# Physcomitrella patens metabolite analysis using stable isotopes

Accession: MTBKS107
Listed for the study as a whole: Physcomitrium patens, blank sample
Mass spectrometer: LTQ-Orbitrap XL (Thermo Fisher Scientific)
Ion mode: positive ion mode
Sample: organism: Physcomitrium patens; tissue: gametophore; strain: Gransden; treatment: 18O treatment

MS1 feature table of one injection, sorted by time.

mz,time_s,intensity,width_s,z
470.915,319,7.7e4,7,-
175.113,319,5.9e4,9,-
197.101,319,5.9e4,5,-
388.952,319,2.7e4,7,-
195.064,319,2.7e4,7,-
188.627,319,2.4e4,15,-
188.619,319,2.3e4,15,-
578.720,319,1.8e4,15,-
578.757,319,1.6e4,14,-
561.066,321,1.2e5,7,-
523.110,321,1.1e5,6,-
485.154,321,1.0e5,6,-
158.092,321,3.5e4,6,-
116.071,321,3.5e4,6,-
430.243,321,1.7e4,20,-
516.218,323,1.0e5,7,-
380.062,323,9.7e4,7,-
175.115,323,8.4e4,7,-
175.109,323,7.5e4,7,-
109.579,323,4.5e4,7,-
293.117,323,2.9e4,7,-
440.074,325,1.3e5,7,-
409.010,325,1.2e5,9,-
310.810,325,1.2e5,9,-
433.193,325,9.9e4,7,1
446.966,325,8.2e4,7,-
308.159,325,4.2e4,5,-
544.933,325,3.9e4,7,-
154.134,325,3.8e4,7,-
348.766,325,3.7e4,7,-
184.108,325,3.1e4,7,-
153.581,325,2.7e4,7,-
218.150,325,2.7e4,7,-
147.062,325,2.4e4,7,-
643.131,325,2.1e4,12,-
160.084,325,1.9e4,9,-
305.148,325,1.9e4,7,-
295.068,325,1.7e4,9,-
138.581,327,1.2e5,7,-
286.140,327,1.1e5,11,-
136.931,327,6.6e4,7,-
273.086,327,6.0e4,9,-
272.854,327,6.0e4,7,-
276.155,327,5.5e4,9,-
153.957,327,5.2e4,9,-
289.880,327,4.4e4,7,-
538.041,327,4.0e4,7,-
230.635,327,3.1e4,9,-
251.925,327,3.0e4,7,-
179.070,327,2.8e4,14,-
337.172,327,2.0e4,9,-
265.077,327,1.7e4,9,-
214.086,328,1.4e5,11,2
427.165,328,1.4e5,11,1
265.120,328,1.3e5,9,1
401.035,328,8.4e4,7,-
265.087,328,4.4e4,7,-
461.047,328,4.2e4,7,-
123.079,328,4.0e4,7,-
277.151,328,3.2e4,9,-
265.133,328,3.2e4,10,-
134.559,328,2.9e4,9,-
634.926,328,2.6e4,5,-
155.570,328,2.5e4,9,-
265.138,328,2.3e4,10,-
129.576,328,2.0e4,9,-
241.031,328,1.9e4,9,-
160.576,330,1.3e5,9,2
133.057,330,9.3e4,10,-
299.117,330,9.2e4,10,1
623.109,330,7.4e4,9,1
363.080,330,4.7e4,13,-
434.916,330,3.1e4,7,-
123.075,330,2.7e4,9,-
602.066,330,2.6e4,7,-
133.053,330,2.4e4,11,-
759.032,330,2.2e4,9,-
283.122,330,2.1e4,9,-
533.116,330,2.0e4,7,-
209.965,330,1.7e4,12,-
186.956,332,1.4e5,14,-
320.145,332,1.4e5,9,1
336.070,332,1.1e5,11,-
265.102,332,9.0e4,10,1
225.016,332,8.9e4,11,-
265.122,332,8.3e4,9,-
265.124,332,8.0e4,9,-
525.142,332,7.9e4,7,-
158.003,332,7.7e4,20,-
158.961,332,7.2e4,14,-
179.982,332,6.0e4,7,-
373.030,332,5.5e4,9,-
265.095,332,4.6e4,9,-
566.090,332,4.1e4,7,-
435.149,332,3.7e4,11,-
137.573,332,3.6e4,7,-
504.098,332,3.2e4,7,-
265.090,332,3.1e4,11,-
265.082,332,3.1e4,10,-
227.983,332,3.1e4,14,-
